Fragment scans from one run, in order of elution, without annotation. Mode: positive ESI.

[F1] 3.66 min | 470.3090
454.338=34%
453.338=26%
377.218=25%
327.228=36%
323.212=35%
280.185=32%
252.122=29%
244.199=47%
231.178=72%
224.077=37%
216.059=28%
213.099=48%
138.096=26%
133.093=30%
115.078=30%
114.093=77%
100.115=100%
100.079=28%

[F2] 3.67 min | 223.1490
194.092=5%
194.072=4%
155.091=8%
151.171=8%
141.105=22%
136.074=5%
128.128=7%
127.123=100%
124.103=5%
124.089=5%
124.077=9%
123.093=34%
120.090=8%
116.054=10%
97.971=22%
97.072=43%
97.064=21%
96.941=7%

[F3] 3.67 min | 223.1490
195.102=5%
141.938=7%
141.101=6%
137.964=6%
137.001=5%
128.124=6%
127.125=100%
124.906=11%
124.084=5%
123.093=5%
114.089=7%
108.083=19%
97.977=9%
97.970=16%
97.067=31%
96.973=7%
96.943=6%
79.054=10%

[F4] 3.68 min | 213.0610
198.070=18%
176.065=21%
170.074=61%
169.069=20%
167.084=29%
166.081=21%
165.071=100%
157.065=35%
153.068=27%
152.066=100%
152.058=48%
144.053=19%
142.079=60%
141.071=34%
129.069=54%
128.062=53%
115.052=18%
91.054=42%

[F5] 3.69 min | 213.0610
198.069=15%
195.076=14%
171.080=21%
170.075=31%
169.065=24%
167.084=34%
165.071=98%
157.067=40%
152.064=100%
144.055=17%
142.077=31%
141.070=19%
129.069=40%
128.067=40%
128.058=17%
115.054=13%
107.049=12%
91.055=33%

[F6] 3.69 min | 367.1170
350.115=45%
327.144=39%
322.167=50%
310.196=56%
279.163=34%
255.148=41%
244.161=100%
233.129=34%
220.098=56%
218.046=34%
213.080=40%
195.071=34%
178.125=34%
161.033=70%
160.994=32%
155.064=34%
132.002=35%
98.109=49%

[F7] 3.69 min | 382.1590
364.177=22%
364.162=30%
346.174=19%
268.175=58%
268.167=22%
251.067=18%
244.155=73%
210.120=28%
209.143=29%
209.130=34%
208.143=22%
208.130=100%
171.052=24%
160.053=19%
126.063=43%
126.053=62%
121.028=48%
108.044=19%

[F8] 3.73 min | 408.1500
317.081=43%
289.078=31%
265.157=44%
258.112=46%
251.115=31%
249.129=38%
247.076=96%
231.108=70%
231.098=100%
212.107=47%
202.125=99%
189.092=38%
182.083=97%
147.045=31%
146.061=30%
136.076=34%
112.077=52%
84.083=29%

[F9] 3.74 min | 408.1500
363.182=19%
335.090=17%
317.157=18%
317.142=19%
317.073=17%
258.123=17%
257.129=14%
248.130=100%
231.105=82%
227.100=19%
212.105=19%
202.124=72%
202.115=16%
189.093=37%
182.078=30%
146.064=28%
136.075=34%
112.079=21%

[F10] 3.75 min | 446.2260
387.248=56%
387.110=36%
365.005=40%
331.109=35%
323.145=45%
284.082=47%
281.079=39%
214.056=46%
177.118=34%
156.066=53%
134.098=100%
112.088=46%
104.116=39%
103.041=44%
103.037=36%
99.051=62%
89.065=37%
89.057=75%

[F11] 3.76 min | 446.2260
410.209=26%
347.096=30%
343.103=77%
285.071=26%
215.065=45%
213.055=25%
207.143=36%
191.103=27%
163.101=25%
151.083=36%
133.088=70%
133.080=39%
131.067=26%
121.085=39%
111.082=28%
103.039=100%
98.104=25%
89.061=38%

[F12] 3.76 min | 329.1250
329.121=4%
311.146=9%
282.084=5%
249.199=25%
247.131=5%
232.182=4%
231.194=47%
231.183=100%
230.074=4%
198.087=4%
186.052=5%
166.132=4%
152.124=5%
151.125=97%
149.110=9%
112.122=4%
69.050=8%
69.044=4%

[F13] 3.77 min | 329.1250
250.200=4%
249.196=33%
247.115=5%
232.194=5%
232.184=3%
231.186=100%
151.133=13%
151.124=46%
149.115=4%
149.106=10%
69.046=5%

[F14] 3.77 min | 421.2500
364.206=61%
350.202=58%
350.182=100%
334.209=66%
330.196=66%
322.260=56%
306.213=64%
271.149=67%
258.010=63%
248.038=58%
247.132=59%
245.114=59%
209.049=86%
188.125=61%
137.067=81%
126.054=59%
114.093=66%
104.076=58%

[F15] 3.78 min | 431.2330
431.235=10%
393.226=11%
371.224=12%
350.059=12%
328.217=10%
328.148=12%
312.233=10%
305.098=8%
271.060=10%
269.083=12%
261.136=13%
177.127=14%
177.119=14%
133.092=57%
133.084=85%
126.101=15%
89.062=100%
88.038=15%

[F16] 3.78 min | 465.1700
408.181=21%
407.187=100%
406.252=19%
381.992=23%
366.243=38%
366.073=33%
363.174=33%
363.159=45%
347.081=19%
338.100=21%
330.113=19%
329.141=22%
324.992=18%
324.673=41%
275.107=34%
266.183=22%
235.110=35%
147.043=29%

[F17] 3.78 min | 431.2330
415.256=3%
343.419=4%
331.120=4%
330.072=3%
288.079=4%
283.182=3%
271.065=6%
269.083=6%
265.166=3%
253.160=8%
221.136=4%
177.130=4%
177.114=14%
149.034=4%
133.087=100%
89.059=55%
85.035=4%
73.045=3%

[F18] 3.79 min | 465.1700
407.192=100%
407.174=27%
377.209=35%
367.054=20%
366.237=50%
363.166=89%
336.327=31%
293.193=20%
288.067=32%
264.998=20%
264.170=32%
232.088=22%
231.084=25%
199.072=26%
159.076=20%
142.059=42%
141.980=20%
84.082=24%

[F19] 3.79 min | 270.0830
234.156=5%
211.100=7%
211.089=5%
210.102=26%
210.092=100%
189.077=3%
188.072=8%
182.101=4%
179.085=5%
167.074=7%
142.096=3%
124.899=4%
113.078=3%
112.117=5%
112.111=17%
111.050=5%
109.019=4%
79.055=4%

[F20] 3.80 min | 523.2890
523.296=87%
493.290=6%
465.237=11%
464.291=7%
464.243=100%
420.221=10%
413.836=5%
344.080=7%
341.245=10%
340.253=25%
258.167=10%
240.164=5%
202.143=6%
184.085=5%
184.076=15%
184.065=6%
104.108=25%
104.103=8%

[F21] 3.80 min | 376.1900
376.194=100%
360.190=30%
348.168=31%
326.247=21%
319.186=61%
319.174=75%
317.095=35%
317.064=38%
315.154=27%
278.155=23%
278.135=31%
269.127=46%
253.107=66%
197.100=49%
186.128=23%
137.063=27%
129.099=20%
81.067=43%

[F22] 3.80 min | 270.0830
224.118=8%
224.106=8%
211.098=22%
210.098=78%
210.089=55%
209.141=9%
189.067=7%
182.108=11%
182.076=10%
179.035=7%
167.076=11%
163.065=9%
155.125=11%
153.078=18%
113.113=7%
112.114=100%
106.075=7%
95.086=10%

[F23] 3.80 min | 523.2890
505.300=16%
493.308=20%
492.733=9%
465.250=31%
465.228=14%
464.253=36%
464.240=100%
446.319=12%
429.881=8%
420.108=14%
365.286=10%
340.250=47%
266.227=9%
244.010=7%
240.168=7%
184.076=34%
184.065=9%
104.108=32%

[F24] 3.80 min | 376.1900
370.173=40%
347.134=59%
335.105=38%
333.106=38%
319.172=45%
318.103=39%
296.157=54%
294.149=45%
283.221=41%
278.130=52%
276.128=53%
266.129=38%
248.176=60%
240.068=48%
144.104=100%
142.130=39%
141.030=40%
84.080=49%

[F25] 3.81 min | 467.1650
459.731=62%
459.711=41%
432.033=53%
409.195=66%
391.096=53%
344.960=47%
335.187=55%
335.168=53%
311.106=41%
292.167=100%
292.057=47%
270.014=38%
258.137=38%
241.052=51%
229.171=49%
187.067=56%
180.133=44%
163.068=62%

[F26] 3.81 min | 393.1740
375.139=35%
367.225=29%
352.150=33%
335.200=30%
311.175=37%
279.170=35%
270.998=33%
264.144=32%
261.158=31%
245.093=54%
226.153=30%
223.125=29%
220.106=28%
211.117=35%
151.128=100%
120.084=40%
112.062=29%
91.061=63%

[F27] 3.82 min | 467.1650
421.207=90%
400.172=88%
336.140=54%
329.112=72%
326.076=58%
324.128=76%
319.144=68%
317.058=82%
310.935=96%
273.144=76%
269.043=54%
265.086=60%
233.034=70%
184.118=100%
145.056=98%
133.062=60%
110.061=76%
99.046=58%

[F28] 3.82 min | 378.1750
338.101=58%
316.197=53%
315.153=47%
297.141=53%
295.132=44%
279.143=45%
279.080=67%
236.150=47%
224.091=100%
221.176=95%
192.109=61%
176.094=61%
173.083=45%
153.090=69%
147.087=56%
112.043=50%
107.050=45%
95.028=69%

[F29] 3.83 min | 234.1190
216.146=20%
200.009=8%
175.055=12%
161.071=6%
144.091=6%
136.110=8%
136.049=16%
135.053=18%
135.044=100%
134.102=9%
132.095=7%
129.063=6%
113.957=7%
107.050=53%
106.069=22%
79.060=9%
79.053=39%
64.011=8%

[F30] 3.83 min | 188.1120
186.126=5%
175.143=6%
173.127=12%
172.113=13%
161.122=15%
161.116=9%
160.113=100%
158.094=5%
147.103=8%
146.104=11%
146.095=14%
133.072=5%
132.094=5%
132.079=5%
117.053=5%
115.054=7%
105.070=6%
81.073=15%

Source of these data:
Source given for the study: cover crops
Preparation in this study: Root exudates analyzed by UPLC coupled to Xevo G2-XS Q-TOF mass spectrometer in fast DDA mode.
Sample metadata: material: root exudate
Dataset: CoverCrop RootExudates LCMS/MS DDA
Accession: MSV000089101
